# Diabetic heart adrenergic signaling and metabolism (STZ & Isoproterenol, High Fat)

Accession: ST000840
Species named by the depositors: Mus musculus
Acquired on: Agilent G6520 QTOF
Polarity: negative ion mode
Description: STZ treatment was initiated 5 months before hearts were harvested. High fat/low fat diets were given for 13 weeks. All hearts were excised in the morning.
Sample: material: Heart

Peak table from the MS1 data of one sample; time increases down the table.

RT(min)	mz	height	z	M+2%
28.37	432.261	8.4e2	-	-
28.39	174.061	1.3e3	-	-
28.39	256.239	8.7e2	-	-
28.39	332.919	8.2e2	-	-
28.39	280.984	7.6e2	-	-
28.41	435.278	9.5e2	-	-
28.42	330.979	9.3e2	-	-
28.44	273.888	9.8e2	-	-
28.46	461.283	1.2e3	-	-
28.46	445.237	9.5e2	-	-
28.46	253.019	7.3e2	-	-
28.47	465.135	1.3e3	-	-
28.47	396.864	1.1e3	-	-
28.49	639.210	1.6e3	-	-
28.49	333.270	1.0e3	-	-
28.49	416.267	8.6e2	-	-
28.49	192.072	8.4e2	-	-
28.49	443.246	7.2e2	-	-
28.51	602.239	1.2e3	-	-
28.51	447.268	1.2e3	-	-
28.52	407.162	7.0e2	-	-
28.54	176.900	1.6e3	-	-
28.54	274.055	1.1e3	-	-
28.54	697.179	9.6e2	-	-
28.56	285.100	1.3e3	-	-
28.56	271.100	1.1e3	-	-
28.57	434.296	7.8e2	-	-
28.57	338.898	7.5e2	-	-
28.59	447.275	1.2e3	-	-
28.60	265.149	1.7e3	-	-
28.60	959.974	1.4e3	-	-
28.60	695.177	1.2e3	-	-
28.62	465.130	1.7e3	-	-
28.62	311.166	9.5e2	-	-
28.62	293.180	9.2e2	-	-
28.62	443.239	7.5e2	-	-
28.64	120.037	8.5e2	-	-
28.65	208.074	1.3e3	-	-
28.65	177.044	1.2e3	-	-
28.65	330.981	9.1e2	-	-
28.65	276.934	7.6e2	-	-
28.67	314.907	1.3e3	-	-
28.67	487.286	1.1e3	-	-
28.69	330.924	1.3e3	-	-
28.69	696.180	7.9e2	-	-
28.70	177.041	1.1e3	-	-
28.72	280.906	7.0e2	-	-
28.72	274.881	7.0e2	-	-
28.74	259.923	1.4e3	-	-
28.75	430.978	1.2e3	-	-
28.75	156.948	8.2e2	-	-
28.75	291.100	7.3e2	-	-
28.77	330.975	9.2e2	-	-
28.77	661.203	7.8e2	-	-
28.77	241.217	7.4e2	-	-
28.79	198.956	1.7e3	-	-
28.79	390.308	1.4e3	-	-
28.80	285.101	1.4e3	-	-
28.80	318.149	9.4e2	-	-
28.80	489.282	8.4e2	-	-
28.80	603.966	8.1e2	-	-
28.80	432.259	6.9e2	-	-
28.85	406.161	1.4e3	-	-
28.85	660.202	1.2e3	-	-
28.85	310.908	8.1e2	-	-
28.85	449.289	7.2e2	-	-
28.87	938.992	9.8e2	-	-
28.87	447.270	8.2e2	-	-
28.87	361.188	7.4e2	-	-
28.89	432.264	8.0e2	-	-
28.89	318.153	7.1e2	-	-
28.92	473.286	7.4e2	-	-
28.94	465.134	1.4e3	-	-
28.94	433.298	1.3e3	-	-
28.95	290.061	1.1e3	-	-
28.97	173.959	1.3e3	-	-
28.97	396.867	1.1e3	-	-
28.97	193.057	6.9e2	-	-
28.99	991.953	9.9e2	-	-
29.00	248.975	1.3e3	-	-
29.00	447.278	1.2e3	-	-
29.00	293.180	9.0e2	-	-
29.00	241.220	7.0e2	-	-
29.02	208.072	1.3e3	-	-
29.02	442.141	1.2e3	-	-
29.02	793.308	1.1e3	-	-
29.04	275.107	1.5e3	-	-
29.04	280.984	8.3e2	-	-
29.04	302.930	7.9e2	-	-
29.05	249.039	1.4e3	-	-
29.05	830.286	8.7e2	-	-
29.05	338.898	7.8e2	-	-
29.07	155.949	8.9e2	-	-
29.07	445.239	7.0e2	-	-
29.10	280.988	8.9e2	-	-
29.12	525.343	7.4e2	-	-
29.14	274.885	1.0e3	-	-
29.14	318.886	8.9e2	-	-
29.14	432.262	8.4e2	-	-
29.15	232.999	1.6e3	-	-
29.15	465.129	1.5e3	-	-
29.15	330.921	1.2e3	1	-
29.15	314.908	9.8e2	-	-
29.17	257.927	1.8e3	-	-
29.17	335.905	9.2e2	-	-
29.17	280.904	9.0e2	-	-
29.17	350.862	8.3e2	-	-
29.17	291.099	8.3e2	-	-
29.17	276.935	7.5e2	-	-
29.19	233.049	1.5e3	-	-
29.19	337.902	8.8e2	-	-
29.20	489.278	7.7e2	-	-
29.22	327.029	8.6e2	-	-
29.22	938.989	8.1e2	-	-
29.22	358.884	7.3e2	-	-
29.24	635.212	1.3e3	-	-
29.24	442.138	1.3e3	-	-
29.24	156.950	9.9e2	-	-
29.25	265.149	1.7e3	-	-
29.25	249.035	1.1e3	-	-
29.25	330.981	8.5e2	-	-
29.27	330.922	1.1e3	-	-
29.28	310.904	9.4e2	-	-
29.32	330.977	9.9e2	-	-
29.33	195.908	1.5e3	-	-
29.33	318.150	8.8e2	-	-
29.35	260.922	1.1e3	-	-
29.35	256.238	8.2e2	-	-
29.35	209.068	7.9e2	-	-
29.35	432.269	7.5e2	-	-
29.37	461.280	1.0e3	-	-
29.38	433.294	1.2e3	-	-
29.38	287.913	1.2e3	-	-
29.38	249.039	9.5e2	-	-
29.38	489.284	8.0e2	-	-
29.38	416.268	7.2e2	-	-
29.40	276.933	7.5e2	-	-
29.42	292.894	1.3e3	-	-
29.43	487.287	9.5e2	-	-
29.43	361.187	7.2e2	-	-
29.45	241.219	1.1e3	-	-
29.47	192.070	8.5e2	-	-
29.48	503.278	7.3e2	-	-
29.50	202.056	1.0e3	-	-
29.50	256.236	7.8e2	-	-
29.52	430.974	1.0e3	-	-
29.52	314.907	8.7e2	-	-
29.53	274.883	9.8e2	-	-
29.53	636.216	6.9e2	-	-
29.55	407.275	1.2e3	-	-
29.57	265.150	1.7e3	-	-
29.57	249.035	9.5e2	-	-
29.57	293.180	9.0e2	-	-
29.58	447.268	8.0e2	-	-
29.58	159.848	7.6e2	-	-
29.60	316.886	9.6e2	-	-
29.60	268.904	7.1e2	-	-
29.62	195.909	1.4e3	-	-
29.62	345.088	7.7e2	-	-
29.63	367.247	1.2e3	-	-
29.63	265.030	7.0e2	-	-
29.65	392.294	1.4e3	-	-
29.65	287.914	1.1e3	-	-
29.67	249.039	8.0e2	-	-
29.68	465.126	1.5e3	-	-
29.68	156.951	7.7e2	-	-
29.70	422.232	9.9e2	-	-
29.70	561.322	9.3e2	-	-
29.70	120.040	8.5e2	-	-
29.70	138.941	7.1e2	-	-
29.72	291.101	8.9e2	-	-
29.73	442.141	9.7e2	-	-
29.73	318.887	7.5e2	-	-
29.75	358.884	8.3e2	-	-
29.75	515.275	7.3e2	-	-
29.77	120.036	7.2e2	-	-
29.78	155.948	7.4e2	-	-
29.78	637.218	7.1e2	-	-
29.80	335.902	9.0e2	-	-
29.80	235.000	6.9e2	-	-
29.82	193.058	7.2e2	-	-
29.83	146.030	1.8e3	-	-
29.83	465.133	1.3e3	-	-
29.83	241.217	7.5e2	-	-
29.87	361.189	7.5e2	-	-
29.88	280.904	8.7e2	-	-
29.88	515.283	8.7e2	-	-
29.90	256.238	8.3e2	-	-
29.90	330.980	8.2e2	-	-
29.90	407.277	8.2e2	-	-
29.93	227.203	1.3e3	-	-
29.93	260.922	1.0e3	-	-
29.95	832.289	1.1e3	-	-
29.95	392.289	1.1e3	-	-
29.95	407.162	7.2e2	-	-
29.96	276.932	7.8e2	-	-
29.96	693.973	7.1e2	-	-
29.98	314.908	9.0e2	-	-
29.98	525.341	7.6e2	-	-
30.00	636.214	7.7e2	-	-
